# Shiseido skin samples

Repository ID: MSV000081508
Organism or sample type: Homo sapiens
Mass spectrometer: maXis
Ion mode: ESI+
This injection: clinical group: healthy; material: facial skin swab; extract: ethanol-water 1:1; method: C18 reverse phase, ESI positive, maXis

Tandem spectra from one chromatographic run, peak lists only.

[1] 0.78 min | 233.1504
132.0994 10
170.1421 10
183.9113 11
187.1471 8
188.1471 12
195.9061 10
201.9217 12
207.0297 9
209.2067 2
213.9259 6
217.0857 7
221.0455 8
233.1490 100

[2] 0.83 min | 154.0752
78.0641 22
96.0334 29
98.0973 23
114.0226 30
131.9723 3
133.0266 15
134.0565 17
154.0728 100

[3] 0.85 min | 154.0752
96.0331 57
97.9593 33
105.0428 36
114.0459 23
115.0044 21
115.0408 51
125.0549 29
125.9615 22
126.0537 31
134.0583 30
135.1216 19
151.0258 39
154.0750 100

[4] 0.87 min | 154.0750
87.0273 11
111.9580 9
113.0345 8
117.9556 12
119.0972 7
125.0565 16
126.0535 7
127.0731 8
134.0577 11
136.1083 7
137.1050 5
154.0737 100

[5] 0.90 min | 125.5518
84.9587 84
99.0832 67
105.0452 100
107.9722 74
108.9845 99
109.0741 20
114.0448 90
115.0132 84

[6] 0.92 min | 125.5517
80.9909 100
87.0252 99
97.0249 81
99.0029 100
105.0372 94
107.9732 90
113.0412 68

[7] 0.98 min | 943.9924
157.0805 14
159.0611 3
443.1531 3
516.6995 7
649.1241 1
680.8569 3
693.9835 6
711.9125 2
756.8356 2
767.6874 4
789.9902 4
809.1660 1
902.9968 3
921.9865 3
934.2948 2
940.9855 3
943.9932 100

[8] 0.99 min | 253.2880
113.1332 16
135.9452 10
146.0931 11
173.1382 9
189.0414 6
195.1265 8
205.0625 8
216.9367 18
217.9449 9
218.9424 16
234.9507 100
235.1082 12
235.9596 8
236.9482 22
237.2263 14

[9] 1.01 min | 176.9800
110.0675 24
118.0787 28
125.0559 46
137.0541 33
141.0945 40
141.9749 30
153.0095 5
157.9964 7
158.9637 58
176.9836 100

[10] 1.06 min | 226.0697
85.0989 3
139.0335 11
147.1151 9
179.0688 10
181.9968 10
184.9626 7
189.1257 10
191.0527 11
197.0895 13
201.9583 10
207.0979 11
207.9816 7
226.0696 100

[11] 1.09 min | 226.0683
156.9721 16
175.1409 27
184.9682 18
192.0645 18
226.0689 100

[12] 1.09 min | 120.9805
84.9599 100
85.0265 4
85.9607 11
102.9741 16

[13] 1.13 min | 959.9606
157.0740 5
267.0649 35
342.9151 22
377.3533 13
550.7182 23
561.9242 39
565.8148 14
581.9554 14
611.8066 53
636.7302 6
681.7127 23
777.8716 24
802.1675 19
806.8358 17
849.9006 20
898.7581 21
957.9966 100
958.1055 20

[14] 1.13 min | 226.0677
109.0996 26
112.9918 20
163.1513 19
209.1143 9
226.0656 100

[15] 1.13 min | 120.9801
84.9607 100
97.0273 17
102.0229 13
102.9701 50
102.9973 18
104.0116 25
120.9814 77

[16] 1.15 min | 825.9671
172.9665 4
243.8976 4
245.8904 4
263.8942 4
265.9016 5
266.8793 4
315.9056 4
320.9102 4
337.8953 5
496.8348 4
559.9405 3
562.7257 5
581.9384 7
581.9822 6
582.9119 3
597.9518 3
614.7455 3
648.9332 5
693.9412 9
789.7800 3
789.8793 4
825.9707 100

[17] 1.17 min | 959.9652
152.0741 15
245.9414 10
312.8898 13
362.9042 20
411.9456 9
478.3871 18
497.9776 8
626.7283 9
658.0129 6
672.9648 10
679.0128 11
690.4252 11
711.9508 15
733.7254 18
751.0166 5
791.1142 11
821.7619 9
824.0177 17
825.9699 10
902.0424 6
957.9978 100
959.9567 66

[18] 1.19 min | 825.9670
157.0835 7
245.9067 8
247.8890 9
262.1023 7
264.8837 7
292.9218 5
353.1211 7
357.9029 10
465.0958 10
561.9161 7
580.9286 9
581.9294 10
600.9203 6
605.7725 6
633.3936 8
643.0745 8
654.1224 7
696.0043 6
727.0232 8
742.8111 8
765.3711 6
825.9692 100

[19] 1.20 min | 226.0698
83.0197 8
86.1034 10
127.0740 9
179.0238 10
184.9653 3
188.9777 9
226.0682 100

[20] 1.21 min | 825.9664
211.9423 8
221.9509 6
245.8867 7
252.9392 6
261.9211 8
263.9052 19
266.8835 6
284.8875 6
331.9797 6
357.9033 4
392.8716 4
427.9137 5
447.9099 4
469.9180 4
543.9550 4
581.9311 5
583.9250 6
676.7536 5
693.9429 8
694.9427 7
784.2006 5
825.9647 100

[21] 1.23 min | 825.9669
245.8890 12
280.9940 6
333.0464 7
357.9048 13
360.8971 6
389.8954 8
469.9208 7
497.8519 8
531.9211 5
597.0363 6
600.3819 6
602.9716 5
611.4084 5
612.3822 10
670.2839 8
693.9417 25
700.1537 8
709.9112 8
715.0332 6
729.6913 5
822.0266 6
825.9698 100

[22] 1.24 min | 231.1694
86.0994 23
108.0808 2
117.0758 11
127.1085 5
132.0974 14
138.0572 9
141.0763 10
152.1033 2
162.0650 8
170.0887 8
184.1147 12
185.1655 16
212.0674 11
214.0460 5
231.1702 100

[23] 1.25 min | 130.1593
86.0951 8
130.1606 100

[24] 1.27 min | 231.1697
86.0979 19
113.0340 15
117.0742 37
132.0973 12
133.9435 8
185.1617 18
187.2349 6
195.9131 9
196.0037 4
201.9207 15
213.1516 5
214.9794 18
223.0557 17
229.1562 18
231.1720 100

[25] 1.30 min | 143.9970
84.9604 53
107.0851 39
108.9894 26
116.9236 3
120.9819 20
125.0044 33
125.0975 100
125.9872 30
138.9878 49
143.9946 17

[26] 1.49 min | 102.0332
84.9591 49
88.0235 100
97.0300 40

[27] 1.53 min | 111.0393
88.0241 100
92.9844 67
99.0137 77
104.9221 47
111.0421 65

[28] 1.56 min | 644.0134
290.1371 13
406.2588 10
422.2582 4
422.8232 5
454.7560 2
465.0789 13
475.8257 9
480.8619 6
523.8619 9
548.8650 20
626.8887 8
644.0170 100

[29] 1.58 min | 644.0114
256.8754 26
297.0375 20
305.0992 15
312.8607 28
354.9090 4
364.8106 23
386.2197 26
423.8924 6
435.1459 3
439.9066 21
464.8820 10
505.8909 24
516.8011 9
519.9974 13
556.5131 19
564.0996 16
578.6765 23
636.1476 14
644.0067 100

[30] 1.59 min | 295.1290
93.0517 18
102.0528 17
110.0727 15
120.0759 10
166.0902 25
176.8929 16
182.0813 17
210.1361 18
213.9306 18
231.1042 18
232.0280 15
232.1198 19
276.9392 18
277.1194 100
279.1207 17
279.2558 4
293.2430 14
295.1307 32

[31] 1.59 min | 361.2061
120.0287 23
181.0797 19
182.0795 36
185.0915 18
187.0869 16
204.0769 13
227.1733 24
232.1321 22
233.1504 18
258.9825 26
260.1153 13
275.8985 15
285.1950 21
295.1906 41
299.0464 15
309.9058 13
315.2140 21
331.2294 56
338.9057 22
350.2286 23
359.2185 25
361.2042 100

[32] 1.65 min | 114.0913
99.5297 27
114.0935 100

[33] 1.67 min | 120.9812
84.9584 20
88.0239 21
97.0288 15
102.9700 100
104.0683 16
120.9810 28

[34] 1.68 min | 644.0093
249.2037 6
252.8868 13
274.0319 12
311.9542 12
347.0600 13
412.0870 14
428.3394 18
446.8879 16
451.0345 24
511.3093 4
542.4633 15
559.5715 23
571.7391 16
600.1053 16
611.5853 7
621.7971 11
642.2775 10
644.0153 100

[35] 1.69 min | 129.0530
110.9496 81
129.0566 100

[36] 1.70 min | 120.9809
84.9586 100
97.0327 30
102.9693 51
120.9813 22

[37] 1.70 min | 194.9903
89.0609 16
135.0430 24
159.0974 15
167.0711 15
176.9780 57
194.9932 100

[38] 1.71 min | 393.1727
101.0670 12
149.0225 36
219.1340 11
242.1653 10
251.0765 11
255.0464 22
263.0884 8
267.2626 6
277.0983 9
285.0624 6
289.0393 12
299.0803 14
329.1735 12
329.8839 6
331.2254 14
333.1462 8
339.1905 14
348.1835 10
370.2086 8
372.9073 12
391.4061 12
393.1750 100

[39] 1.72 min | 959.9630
291.2207 6
321.9378 13
339.2942 7
438.9331 10
470.4880 17
492.8840 10
535.9046 6
585.9717 6
658.9761 11
684.0312 8
697.6993 8
711.9715 9
712.9578 11
713.7288 16
713.9504 7
719.4996 10
800.8315 7
825.9650 8
883.6493 7
916.9650 7
957.9866 36
959.9645 100

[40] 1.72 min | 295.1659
86.0963 73
133.0724 67
154.0625 28
165.0586 73
177.0877 54
206.9001 84
237.1169 40
247.0837 71
247.1131 79
248.9510 57
251.1441 67
276.2669 57
295.1681 100

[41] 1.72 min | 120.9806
84.9626 24
102.9706 29
111.9948 17
120.9810 100

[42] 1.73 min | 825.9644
191.9589 5
236.9614 6
245.8916 6
247.9304 5
263.9135 10
266.8796 6
267.9079 7
291.9432 7
320.9167 5
337.9009 12
353.9104 5
362.9147 5
383.0718 6
468.7289 5
469.9200 6
583.8903 5
597.9734 6
663.7457 5
693.9474 12
712.9539 5
823.0379 5
825.9621 100

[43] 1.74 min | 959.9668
129.0520 7
165.9409 11
183.1096 10
284.0721 6
395.4812 9
413.0267 7
486.9835 7
579.9453 6
620.6787 8
677.9777 12
682.0327 6
773.9538 4
797.3013 7
805.9498 7
825.9406 7
838.6977 12
876.3038 8
940.9890 10
949.6265 2
957.9863 19
958.0309 17
959.9647 100

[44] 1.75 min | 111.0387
91.0255 50
97.0305 94
99.0146 46
100.0309 100

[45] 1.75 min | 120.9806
79.0181 12
84.9604 100
109.0373 10
111.0371 13
120.9821 23

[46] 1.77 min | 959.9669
169.0579 8
412.8685 6
478.1033 7
504.8226 5
522.7501 5
559.9313 6
563.9913 6
565.9575 4
575.9121 9
628.6857 7
677.9490 7
680.8113 4
691.3641 7
713.9624 6
793.9150 13
820.0169 6
825.9971 6
826.9343 5
843.9745 5
895.1170 6
957.9988 19
959.9701 100

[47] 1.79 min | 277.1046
121.1025 7
149.0206 10
157.0902 8
192.0633 9
202.0962 14
207.0555 7
212.9207 9
216.9435 6
230.9326 11
236.9547 7
252.9628 8
253.0266 10
258.2513 12
259.0238 7
275.1101 10
277.1037 100

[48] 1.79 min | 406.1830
116.0721 30
136.0785 20
183.1152 100
205.1185 35
216.1178 24
260.1174 19
263.7568 34
267.1131 34
277.0943 28
280.1272 37
292.9086 19
301.1341 23
303.0844 27
308.1395 28
309.1415 32
332.8730 35
353.2340 32
355.0847 17
370.8819 17
388.1769 32
388.8952 22
397.6793 45

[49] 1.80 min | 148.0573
84.9583 16
88.9480 14
115.0037 18
130.0311 15
148.0598 100

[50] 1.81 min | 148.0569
117.0398 18
126.9753 21
139.0494 100
139.1195 17
139.9373 5
148.0553 34

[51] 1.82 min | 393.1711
149.0221 6
186.1348 6
207.0534 8
223.1486 5
255.0563 4
256.9919 4
283.8228 4
299.0844 5
301.0754 3
302.7910 6
340.8147 9
340.8728 5
347.1869 5
355.6618 4
361.1472 6
362.1576 9
365.0218 5
374.1832 8
377.3278 4
391.0782 4
391.2244 4
393.1720 100

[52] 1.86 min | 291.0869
107.0759 39
123.0444 47
139.0393 100
151.0751 21
163.0433 20
165.0505 18
165.0960 23
179.0711 29
188.0681 24
205.0931 46
207.0655 22
215.8934 4
249.0717 53
250.0776 34
250.9416 25
268.9501 17
274.9475 22
275.2513 18

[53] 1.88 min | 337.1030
101.0621 19
254.1156 14
255.8785 5
274.9237 3
294.1297 9
298.0072 14
303.7364 15
304.9720 13
312.9250 3
321.0943 18
335.1290 8
335.1666 32
335.2350 8
337.1067 100

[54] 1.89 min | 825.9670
183.9080 7
189.0636 10
245.8918 13
247.9557 8
264.8765 10
265.9120 7
320.9995 6
328.9084 10
339.9035 9
386.9055 8
433.9504 8
449.9193 7
469.9138 13
470.9249 7
471.2477 6
483.7890 10
576.9135 7
598.7149 6
649.0836 6
705.2314 9
823.0294 6
825.9688 100

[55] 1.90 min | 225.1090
109.0643 16
117.9290 8
159.9635 12
165.0582 12
207.0208 6
215.0244 11
222.9975 12
223.0806 14
225.1090 100

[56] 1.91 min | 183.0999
83.0204 23
124.9745 37
131.9789 33
141.9560 26
146.9890 14
149.0243 10
150.1473 4
152.0395 39
159.9689 100
160.9674 22
165.0039 11
165.0952 49
166.9862 21
171.0360 19
173.0527 38
177.9784 68
183.0989 65

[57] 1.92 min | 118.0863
117.1451 13
118.0283 16
118.0870 100
118.1436 3

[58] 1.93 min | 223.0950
97.9662 20
157.0822 13
159.9679 16
187.9277 19
218.0396 8
223.0953 100

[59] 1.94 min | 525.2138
86.0970 23
148.0666 16
168.9800 15
191.0846 18
246.0888 13
273.0379 14
277.0881 16
310.0206 17
318.9464 16
330.0929 18
337.0954 24
338.1110 14
342.2248 14
354.9710 15
391.1555 22
395.9930 14
440.9904 13
480.2143 13
517.1971 19
522.1337 13
522.7303 19
525.2158 100

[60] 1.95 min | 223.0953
132.0121 8
164.9199 7
172.1100 7
172.9674 8
182.0684 6
188.0221 6
188.9686 10
204.0500 6
205.0814 5
223.0940 100
